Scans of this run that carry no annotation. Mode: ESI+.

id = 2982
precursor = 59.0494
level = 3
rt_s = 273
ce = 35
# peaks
(55.9350,85) (55.0829,100) (54.1579,85) (52.6491,93) (51.5105,97)
END

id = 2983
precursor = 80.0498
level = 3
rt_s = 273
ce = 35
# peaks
(80.0500,100) (57.8588,26) (53.0389,76)
END

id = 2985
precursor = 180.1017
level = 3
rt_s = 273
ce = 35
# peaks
(53.5038,91) (50.6412,100)
END

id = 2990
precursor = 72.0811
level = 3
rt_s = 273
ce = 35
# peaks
(72.0810,100) (70.0652,20) (68.6823,3) (57.0574,20) (56.0498,15) (55.0546,11)
END

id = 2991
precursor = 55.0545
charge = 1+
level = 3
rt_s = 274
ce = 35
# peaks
(55.0544,87) (51.8073,84) (51.2478,82) (51.0469,100) (51.0311,84)
END

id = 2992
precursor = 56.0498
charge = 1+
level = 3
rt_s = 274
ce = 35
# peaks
(56.0497,100) (54.0109,20) (53.7739,20)
END

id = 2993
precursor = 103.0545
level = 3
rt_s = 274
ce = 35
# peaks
(103.0540,75) (95.0495,92) (77.0386,100)
END

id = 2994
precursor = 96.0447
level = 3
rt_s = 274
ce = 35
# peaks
(96.0444,100) (76.9049,9) (70.5583,10)
END

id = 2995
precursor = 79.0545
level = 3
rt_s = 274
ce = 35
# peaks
(77.0390,100) (51.0233,36)
END

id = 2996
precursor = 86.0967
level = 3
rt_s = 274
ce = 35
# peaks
(86.0967,100) (66.9439,69) (59.0429,80) (57.9583,89) (57.2817,79)
END

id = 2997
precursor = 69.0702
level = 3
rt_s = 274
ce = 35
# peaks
(64.9220,76) (64.8478,69) (64.3844,100) (63.6444,79) (60.9414,86) (59.0173,80) (57.8968,75) (57.0326,74) (55.7426,68) (54.5693,76)
(54.0090,75) (50.4343,75)
END

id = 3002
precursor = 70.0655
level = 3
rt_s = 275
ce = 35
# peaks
(70.0653,100) (66.3233,6) (54.1178,6)
END

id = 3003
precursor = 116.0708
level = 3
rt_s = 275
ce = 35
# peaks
(99.9459,100) (68.7446,93) (67.7324,88)
END

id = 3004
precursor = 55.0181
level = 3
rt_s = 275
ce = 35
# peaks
(51.6170,100) (50.0216,90)
END

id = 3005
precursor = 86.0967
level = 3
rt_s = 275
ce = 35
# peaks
(86.0966,100) (57.1001,24) (50.5646,27)
END

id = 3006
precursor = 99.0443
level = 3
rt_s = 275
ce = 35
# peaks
(51.4880,100)
END

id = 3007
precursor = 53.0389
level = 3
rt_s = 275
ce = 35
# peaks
(52.2668,100)
END

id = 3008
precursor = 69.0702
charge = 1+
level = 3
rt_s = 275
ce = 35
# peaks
(56.1730,100)
END

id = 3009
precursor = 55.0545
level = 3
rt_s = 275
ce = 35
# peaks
(53.4290,100) (53.0241,88) (51.8652,87) (51.3289,77) (51.0482,81)
END

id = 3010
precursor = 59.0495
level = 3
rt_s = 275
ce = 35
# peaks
(56.1026,100) (55.5696,80) (54.7217,77) (53.9104,84) (52.7251,67)
END

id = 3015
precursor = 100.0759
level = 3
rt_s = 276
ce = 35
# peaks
(100.0758,100) (96.4223,5) (82.0650,7) (56.0497,45) (55.0547,9)
END

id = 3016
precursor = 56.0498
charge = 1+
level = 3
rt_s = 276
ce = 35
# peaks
(56.0496,100) (52.7572,17)
END

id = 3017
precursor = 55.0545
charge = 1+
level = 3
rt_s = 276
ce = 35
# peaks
(53.1965,100) (52.1893,90)
END

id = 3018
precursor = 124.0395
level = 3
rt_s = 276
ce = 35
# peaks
(124.0392,100) (100.2841,4) (96.0448,11) (80.0496,42) (78.0338,25)
END

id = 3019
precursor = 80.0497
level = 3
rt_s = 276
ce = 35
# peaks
(80.0497,100) (66.6134,2) (66.1720,2) (64.0644,2) (53.7483,2) (53.0386,17)
END

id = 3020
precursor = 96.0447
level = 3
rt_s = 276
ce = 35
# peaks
(96.0445,100) (78.0341,17) (68.0498,12)
END

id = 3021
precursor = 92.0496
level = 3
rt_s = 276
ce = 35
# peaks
(86.8229,93) (85.9489,84) (84.0306,74) (79.8180,97) (74.4052,83) (71.6568,80) (71.3152,83) (67.4332,75) (67.2285,85) (66.1803,72)
(65.0394,98) (64.8121,71) (62.4235,69) (60.3262,100) (60.0437,81) (57.9204,66) (54.0722,76) (53.9258,83) (53.5895,76) (51.9776,81)
(51.2208,65)
END

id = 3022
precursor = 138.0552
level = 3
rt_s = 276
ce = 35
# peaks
(122.5162,100)
END

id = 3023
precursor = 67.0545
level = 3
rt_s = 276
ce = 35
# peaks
(65.4019,87) (63.9411,100) (62.7743,84) (61.3965,97) (59.8922,97) (57.2010,79) (51.4776,89) (50.2967,86)
END

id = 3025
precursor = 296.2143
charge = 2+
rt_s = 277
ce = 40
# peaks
(158.1177,56) (123.1172,8) (121.1013,6) (116.1072,17) (116.0708,71) (114.0915,6) (113.0599,19) (100.0759,9) (98.0967,88) (95.0858,11)
(95.0496,6) (88.0760,48) (87.0444,5) (85.0652,12) (84.0811,17) (83.0858,8) (83.0494,16) (81.0702,14) (73.0526,7) (72.0811,100)
(70.0654,13) (69.0702,10) (67.0545,23) (59.0494,15) (58.0654,45) (57.0701,13) (57.0338,13) (55.0545,18)
END

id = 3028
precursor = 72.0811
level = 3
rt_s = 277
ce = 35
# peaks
(72.0810,100) (70.0654,23) (60.2110,23) (57.0577,92) (56.0502,57) (52.6332,23)
END

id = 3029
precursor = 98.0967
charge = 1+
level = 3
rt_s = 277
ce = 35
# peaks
(98.0966,100) (83.0728,20) (76.9715,15) (68.0498,58) (61.9663,15) (55.0542,19)
END

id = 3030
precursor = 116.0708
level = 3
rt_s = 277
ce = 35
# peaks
(113.0258,30) (108.7104,32) (105.0346,27) (103.3826,28) (88.0763,62) (87.2794,31) (87.0685,55) (73.0526,100) (72.0812,76) (70.0654,99)
(58.0657,74) (55.0419,25)
END

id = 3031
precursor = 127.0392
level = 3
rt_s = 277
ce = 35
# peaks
(127.0391,100) (114.8129,4) (109.0285,8) (95.7870,3) (56.3086,3) (55.2292,3) (55.0180,4) (54.6819,3) (53.0390,12)
END

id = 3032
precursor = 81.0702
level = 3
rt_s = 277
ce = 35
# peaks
(81.0704,57) (79.0546,90) (67.5942,19) (67.3038,21) (64.6855,21) (62.9264,20) (53.4594,21) (53.0390,100)
END

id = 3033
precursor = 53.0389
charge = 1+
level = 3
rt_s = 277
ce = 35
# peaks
(53.0388,67) (51.0233,100)
END

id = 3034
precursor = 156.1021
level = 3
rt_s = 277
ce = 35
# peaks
(150.9306,51) (148.1773,100) (112.4630,58) (86.4362,48) (68.3442,47) (50.9091,44)
END

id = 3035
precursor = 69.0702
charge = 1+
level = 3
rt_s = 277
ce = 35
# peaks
(63.6099,82) (61.8588,100) (61.7187,83) (58.6145,80) (56.7919,83) (55.0179,76) (54.7626,86) (53.7865,73) (53.0387,78) (51.4834,77)
(51.2797,95)
END

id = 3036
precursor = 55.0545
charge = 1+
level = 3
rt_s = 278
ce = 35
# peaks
(51.7742,100) (51.5039,95) (51.0224,86) (50.0883,87)
END

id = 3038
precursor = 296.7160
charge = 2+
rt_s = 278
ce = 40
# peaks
(159.1208,7) (158.1178,52) (123.1170,9) (121.1013,7) (116.1075,16) (116.0709,77) (113.0600,21) (100.0758,10) (99.1001,7) (99.0806,7)
(98.0967,93) (95.0858,8) (88.0760,53) (85.0651,14) (84.0811,20) (83.0859,8) (83.0495,18) (81.0703,14) (73.0525,7) (72.0811,100)
(70.0654,17) (69.0703,8) (67.0545,26) (59.0494,16) (58.0654,50) (57.0701,14) (57.0338,15) (55.0545,20)
END

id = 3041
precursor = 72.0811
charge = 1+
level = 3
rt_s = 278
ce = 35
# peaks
(72.0813,74) (67.2552,22) (57.0573,100) (56.0499,45)
END

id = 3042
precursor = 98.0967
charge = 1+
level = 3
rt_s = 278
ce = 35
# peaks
(98.0964,100) (83.0729,22) (68.0498,55) (55.0545,22)
END

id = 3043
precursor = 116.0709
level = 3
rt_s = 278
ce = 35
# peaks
(88.0766,60) (87.0679,61) (82.6659,43) (73.0526,93) (72.0811,87) (72.0450,65) (70.0656,93) (58.0657,100) (55.0419,50)
END

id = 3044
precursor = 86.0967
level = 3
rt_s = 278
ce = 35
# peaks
(86.0971,27) (73.5286,11) (69.0704,31) (57.0575,100) (56.0498,39)
END

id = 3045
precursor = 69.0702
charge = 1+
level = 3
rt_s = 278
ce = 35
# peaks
(65.6652,100) (65.1410,97) (60.2784,88)
END

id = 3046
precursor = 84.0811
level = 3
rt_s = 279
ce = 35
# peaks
(75.0041,97) (54.1928,100) (51.0146,98)
END

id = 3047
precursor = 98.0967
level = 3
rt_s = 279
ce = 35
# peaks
(98.0966,100) (70.0652,45) (60.4277,15)
END

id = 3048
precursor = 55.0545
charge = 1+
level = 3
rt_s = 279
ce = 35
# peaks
(53.4039,85) (53.2835,78) (52.8570,100) (52.1914,85) (51.6328,80) (51.5244,75) (51.1925,77) (50.8142,86)
END

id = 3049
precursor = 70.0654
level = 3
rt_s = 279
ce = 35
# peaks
(67.4563,78) (66.2980,72) (66.1522,69) (63.4232,100) (63.0245,94) (58.4788,75) (54.5587,69) (54.3715,72) (54.1756,80) (54.0041,84)
(53.9078,73) (53.1576,78) (52.9473,90) (50.1952,79)
END

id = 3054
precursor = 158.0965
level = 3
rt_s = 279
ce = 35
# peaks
(158.0964,88) (156.0817,9) (143.0729,100) (141.0703,3) (131.0850,2) (130.0652,11) (118.0641,2) (117.0571,6) (115.0543,4) (91.0544,4)
END

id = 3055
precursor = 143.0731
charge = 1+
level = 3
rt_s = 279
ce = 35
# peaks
(143.0729,100) (117.0565,10) (116.0624,14) (115.0543,18) (90.0469,2)
END

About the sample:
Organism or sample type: Homo sapiens
MS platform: Thermo Fusion Tribrid Orbitrap
Study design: Untargeted metabolomics of human feces was used to find candidate activators of the aryl hydrocarbon receptor produced by gut microbiota. Feces came from people at risk for cardiovascular disease in a crossover feeding trial with defined diets.
This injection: material: feces; extract: 80% methanol with 0.1% formic acid; chromatography: Reversed phase; BEH C18 column (2.1 × 100 mm, 1.7 µm particle size; ); treatment: defined diet
Study: Global profiling for human feces
Accession: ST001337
